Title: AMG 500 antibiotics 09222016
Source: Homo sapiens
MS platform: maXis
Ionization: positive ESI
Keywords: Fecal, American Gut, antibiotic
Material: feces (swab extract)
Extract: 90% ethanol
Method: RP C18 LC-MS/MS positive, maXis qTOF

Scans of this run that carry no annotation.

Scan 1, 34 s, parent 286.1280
peak_mz|I
91.0341|37
100.0748|239
101.0772|45
116.0691|45
121.0628|81
125.0584|57
128.0705|999
129.0751|54
153.0562|47
166.0808|37
167.0831|33
171.0636|31
188.9698|29
211.0504|33
238.1057|31
267.1396|33
284.1969|30
286.1255|222

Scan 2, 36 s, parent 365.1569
peak_mz|I
116.0716|20
127.0393|24
130.0876|24
141.0740|21
166.0844|61
170.0629|23
175.0502|24
193.0372|25
215.9648|25
283.0910|24
329.0268|22
341.2387|21
345.1378|20
349.0334|22
353.1461|22
363.0747|24
363.1597|267
365.1562|999

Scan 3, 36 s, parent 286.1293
peak_mz|I
83.0859|30
86.0894|37
89.0636|33
99.0823|36
100.0733|153
101.0800|30
116.0750|33
121.0628|31
121.0836|30
128.0705|999
129.0738|104
142.0585|30
153.0547|42
166.0824|46
204.9486|30
240.1575|36
266.1417|40
286.1296|272

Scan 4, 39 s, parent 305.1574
peak_mz|I
84.0794|50
116.0599|63
122.0679|78
124.0755|55
126.0899|63
128.9879|60
131.0880|55
133.0996|59
184.0108|61
199.0661|63
258.0437|65
264.9639|50
267.0123|54
286.1063|97
286.1302|69
303.0979|77
303.1449|50
305.1579|999

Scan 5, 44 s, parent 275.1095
peak_mz|I
81.0277|86
86.0599|82
87.0298|130
98.0575|107
116.0754|93
121.0232|96
121.0800|91
142.9948|80
155.0435|116
158.0836|84
170.0801|86
182.0519|89
192.1791|96
231.1462|107
235.0231|84
248.1570|91
251.0135|82
275.1103|999

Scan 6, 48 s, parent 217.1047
peak_mz|I
84.0432|32
88.0150|37
97.0670|40
118.0844|63
121.0512|43
129.1010|102
156.1013|42
160.9679|45
163.9725|39
165.0436|40
172.0417|52
175.0991|48
175.1145|47
181.0882|38
189.1035|47
193.9924|38
198.1423|43
217.1028|999

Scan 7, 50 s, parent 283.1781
peak_mz|I
81.0688|107
89.0558|160
121.0633|281
125.0622|114
128.0736|179
133.0896|281
149.1053|107
151.0938|119
170.0327|109
185.0767|124
208.9578|145
217.0912|104
239.1466|158
240.1685|114
255.0181|145
263.1371|107
266.1397|999
267.1431|145

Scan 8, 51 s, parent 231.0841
peak_mz|I
81.0663|56
84.0792|156
85.0245|54
86.0934|73
98.9747|64
125.0733|85
129.0991|69
134.0927|81
142.0823|64
161.9765|60
175.0226|108
184.1310|110
185.0073|62
185.1290|62
193.1001|69
195.0689|50
221.0396|77
231.0840|999

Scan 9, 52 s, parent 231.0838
peak_mz|I
86.0957|161
96.0447|84
131.9729|88
142.0180|82
143.8114|43
144.0641|91
155.1387|75
156.0726|86
180.0210|29
224.9060|77
231.0836|999

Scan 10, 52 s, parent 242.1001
peak_mz|I
97.9934|163
98.0565|153
109.1040|173
115.9770|114
121.0088|139
121.0650|247
128.0315|193
133.0956|203
141.0208|143
163.0374|208
183.1783|188
197.1314|134
201.9880|114
204.0206|158
209.0845|158
224.0835|124
226.0730|178
242.1015|999

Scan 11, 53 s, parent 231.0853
peak_mz|I
95.0467|78
97.0294|44
102.0854|78
129.0999|67
130.0639|100
137.0616|67
144.9583|155
173.0372|80
177.0086|55
177.0729|93
198.0836|73
212.0339|55
212.0876|58
215.1528|53
231.0838|999

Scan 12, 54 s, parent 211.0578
peak_mz|I
125.9795|98
138.1157|92
140.0744|150
146.0577|92
158.0593|115
164.0983|75
175.0938|101
181.0995|115
182.9965|104
186.9637|87
187.0282|78
188.0055|75
188.1259|107
193.0457|110
193.1371|150
194.1199|115
195.1186|87
211.0570|999
